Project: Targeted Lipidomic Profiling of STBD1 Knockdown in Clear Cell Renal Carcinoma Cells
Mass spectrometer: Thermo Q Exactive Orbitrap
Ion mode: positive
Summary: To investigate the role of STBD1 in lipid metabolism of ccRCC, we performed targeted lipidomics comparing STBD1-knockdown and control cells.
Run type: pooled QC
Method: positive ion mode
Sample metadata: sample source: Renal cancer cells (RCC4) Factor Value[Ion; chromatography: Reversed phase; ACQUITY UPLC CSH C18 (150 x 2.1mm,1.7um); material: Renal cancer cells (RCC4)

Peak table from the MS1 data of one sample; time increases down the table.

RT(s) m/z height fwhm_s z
44 239.2247 1.5e5 5 -
47 283.1750 8.4e5 7 -
47 327.2012 8.1e5 7 -
47 432.2804 7.6e5 7 -
47 221.0184 6.5e5 4 -
47 476.3065 5.9e5 9 -
47 239.1487 4.0e5 7 -
47 357.0876 3.9e5 4 -
47 205.0972 2.5e5 6 -
47 300.2016 2.1e5 6 -
47 288.2030 1.5e5 7 -
49 214.0061 7.0e5 6 -
49 231.1202 5.3e5 9 -
51 215.1252 8.7e5 4 -
69 316.2844 4.5e5 4 -
69 637.2104 2.7e5 4 -
69 300.2892 2.6e5 6 -
70 657.1369 6.0e5 7 -
70 457.2581 3.2e5 6 -
71 254.2475 8.1e5 6 -
71 486.2122 2.3e5 7 -
73 428.3136 2.8e5 6 -
73 456.3659 2.7e5 6 -
73 365.1357 1.8e5 8 -
73 828.2494 1.5e5 9 -
73 381.1097 1.2e5 6 -
75 288.2530 5.7e5 9 -
75 354.2612 4.2e5 8 -
75 332.2792 3.1e5 9 1
75 500.2773 2.3e5 8 -
75 388.2478 2.1e5 9 -
75 833.2036 8.1e4 8 -
75 314.2687 8.0e4 11 -
75 422.3028 8.0e4 25 -
75 599.2976 7.3e4 9 -
75 442.3141 6.9e4 9 -
75 723.4070 6.2e4 12 -
75 571.3238 5.6e4 16 -
76 384.2872 4.1e5 8 1
76 290.2836 3.3e5 6 -
